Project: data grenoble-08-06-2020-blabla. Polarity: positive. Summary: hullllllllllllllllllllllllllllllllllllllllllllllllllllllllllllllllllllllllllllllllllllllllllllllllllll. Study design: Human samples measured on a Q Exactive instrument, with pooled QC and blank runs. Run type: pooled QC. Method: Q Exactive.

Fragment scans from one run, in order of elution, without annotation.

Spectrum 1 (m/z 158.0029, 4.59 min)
vs (over 60%): 125.003
s (25 to 60%): 97.008
m (5 to 25%): 78.998 106.992
w (up to 5%): 55.935 146.961

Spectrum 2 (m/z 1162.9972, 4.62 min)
vs (over 60%): 835.901
m (5 to 25%): 70.066 400.998 475.000 554.887 602.911
w (up to 5%): 88.076 170.024 317.963 328.918 357.923 361.951 405.941 431.008 439.788 449.020 457.799 497.833 515.837 620.921 628.790

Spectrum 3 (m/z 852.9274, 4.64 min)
vs (over 60%): 835.901
m (5 to 25%): 400.999 554.889 602.910
w (up to 5%): 70.066 88.076 170.023 200.034 218.044 328.916 343.941 361.951 405.940 431.011 449.019 457.799 475.000 497.832 515.839 584.899 620.919

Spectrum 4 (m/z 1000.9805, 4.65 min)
vs (over 60%): 835.901
m (5 to 25%): 120.081 400.999 405.942 474.999 497.831 554.890 602.911 1000.979
w (up to 5%): 70.066 88.076 166.086 170.023 328.916 339.118 426.977 431.009 449.017 515.841 584.897 620.923 628.791

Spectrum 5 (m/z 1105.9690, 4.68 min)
vs (over 60%): 140.016 271.074
s (25 to 60%): 182.027
m (5 to 25%): 166.032 208.042 835.902 1105.971
w (up to 5%): 96.045 225.069 400.998 474.998 602.908

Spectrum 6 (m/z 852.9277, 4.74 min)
vs (over 60%): 835.901
m (5 to 25%): 70.066 400.997 554.890 602.911
w (up to 5%): 88.076 170.023 188.034 317.960 328.917 357.920 361.951 405.942 431.009 449.020 457.801 474.998 497.831 584.902 620.920

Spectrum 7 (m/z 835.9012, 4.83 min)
vs (over 60%): 835.901
m (5 to 25%): 70.066 88.076 170.023 400.998 405.941 497.829 554.890 602.911 733.869
w (up to 5%): 188.034 313.930 328.916 357.921 387.930 431.010 449.018 457.801 474.998 515.844 584.898 817.885

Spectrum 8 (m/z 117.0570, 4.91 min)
vs (over 60%): 117.057
s (25 to 60%): 72.081
m (5 to 25%): 70.066 71.069 72.045 91.055 96.953 115.054
w (up to 5%): 61.944 65.898 110.030

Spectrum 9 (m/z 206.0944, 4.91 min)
vs (over 60%): 189.074
s (25 to 60%): 147.063
m (5 to 25%): 118.065 119.069 133.084 145.084 146.060 160.095 171.063
w (up to 5%): 143.069 144.076 188.070

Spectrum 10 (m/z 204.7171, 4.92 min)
vs (over 60%): 146.060 188.070
m (5 to 25%): 118.065 132.081 144.081 159.091
w (up to 5%): 143.073 170.060

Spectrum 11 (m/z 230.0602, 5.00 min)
vs (over 60%): 179.049 189.034 207.044
s (25 to 60%): 97.008 161.039
m (5 to 25%): 55.055 78.998 106.992 125.002 126.091 148.018 151.054 171.023 185.128 212.091 225.055 230.060
w (up to 5%): 125.107 130.008 145.043 184.097 212.049

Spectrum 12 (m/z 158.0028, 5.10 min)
vs (over 60%): 125.002
s (25 to 60%): 97.008 106.992
m (5 to 25%): 78.998 148.018
w (up to 5%): 83.050 112.112 130.008
